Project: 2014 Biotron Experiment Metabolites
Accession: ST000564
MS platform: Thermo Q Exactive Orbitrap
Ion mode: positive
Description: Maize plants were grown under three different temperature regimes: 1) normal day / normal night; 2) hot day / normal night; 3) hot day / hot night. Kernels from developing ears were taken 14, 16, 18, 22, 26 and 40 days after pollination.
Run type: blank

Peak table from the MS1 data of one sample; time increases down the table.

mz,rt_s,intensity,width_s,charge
146.081,6,8.3e4,24,-
151.087,6,7.7e4,10,-
166.087,6,6.3e4,6,-
125.046,6,1.1e5,19,-
149.030,6,9.3e4,10,-
117.066,7,1.2e5,17,-
110.061,7,2.3e5,20,-
123.067,7,5.2e4,8,-
296.971,7,4.6e4,3,-
193.974,7,3.2e5,9,-
80.050,7,2.4e5,13,-
218.985,7,2.1e5,6,-
161.050,7,1.1e5,10,-
92.523,7,1.0e5,11,-
95.019,7,7.2e4,7,-
163.050,7,5.2e4,7,-
197.154,7,4.4e4,4,-
158.154,7,4.3e4,12,-
169.061,7,4.0e4,4,-
127.039,8,4.4e5,37,-
72.082,8,3.6e5,6,-
93.022,8,2.4e5,6,-
142.087,8,2.3e5,17,-
83.050,8,1.9e5,16,-
84.082,8,1.4e5,18,-
181.009,8,1.3e5,10,-
97.992,8,9.7e4,32,-
167.107,8,9.5e4,29,-
209.004,8,8.1e4,11,-
151.076,8,7.4e4,13,-
183.004,8,6.8e4,5,-
123.092,8,6.7e4,16,-
155.045,8,5.5e4,26,-
105.111,8,4.7e4,5,-
251.929,8,4.6e4,1,-
84.045,8,3.5e5,19,-
123.045,8,1.6e5,37,-
255.944,8,1.2e5,12,-
154.050,8,9.7e4,21,-
94.041,8,8.1e4,24,-
233.966,8,7.2e4,13,-
177.135,8,6.3e4,18,-
166.050,8,4.1e4,9,-
139.050,9,1.7e5,21,-
85.077,9,7.6e4,12,-
89.072,9,5.8e4,16,-
116.071,9,4.9e5,27,-
163.046,9,2.8e5,15,-
147.055,9,4.3e4,14,-
149.071,9,3.9e4,3,-
97.066,9,4.5e5,17,-
116.079,9,1.9e5,15,-
81.071,9,1.8e5,16,-
138.055,9,1.6e5,5,-
101.528,9,7.5e4,25,-
154.061,9,5.5e4,22,-
140.046,9,5.0e4,31,-
121.102,9,4.3e4,22,-
99.081,10,4.8e5,15,-
97.040,10,4.3e5,22,-
105.045,10,9.5e4,18,-
106.540,10,5.8e4,12,-
177.958,10,5.8e4,18,-
434.230,10,3.9e4,7,-
103.051,10,3.4e5,39,-
119.061,10,3.1e5,32,-
91.028,10,3.0e5,10,-
110.072,10,1.7e5,18,-
153.091,10,1.7e5,35,-
95.086,10,1.2e5,25,-
199.169,10,7.1e4,36,-
89.080,10,5.6e4,21,-
186.113,10,4.6e4,19,-
150.066,10,3.9e4,5,-
141.091,10,5.1e5,34,-
113.097,10,3.6e5,19,-
135.056,10,2.7e5,35,-
70.013,10,2.5e5,33,-
121.065,10,2.3e5,12,-
155.070,10,2.0e5,30,-
94.006,10,1.4e5,24,-
165.042,10,1.3e5,16,-
122.097,10,8.2e4,20,-
109.040,10,8.0e4,18,-
172.019,10,7.5e4,23,-
113.529,10,7.2e4,16,-
235.962,10,5.5e4,21,-
151.051,10,5.3e4,21,-
85.066,11,4.7e5,15,-
127.112,11,4.2e5,21,-
76.040,11,3.3e5,28,-
141.128,11,1.5e5,20,-
71.050,11,1.1e5,16,-
143.143,11,6.6e4,13,-
120.045,11,1.6e5,10,-
109.065,11,9.3e4,29,-
135.081,11,5.0e4,7,-
143.045,11,4.4e4,8,-
176.972,11,3.6e5,21,-
82.538,11,1.4e5,9,-
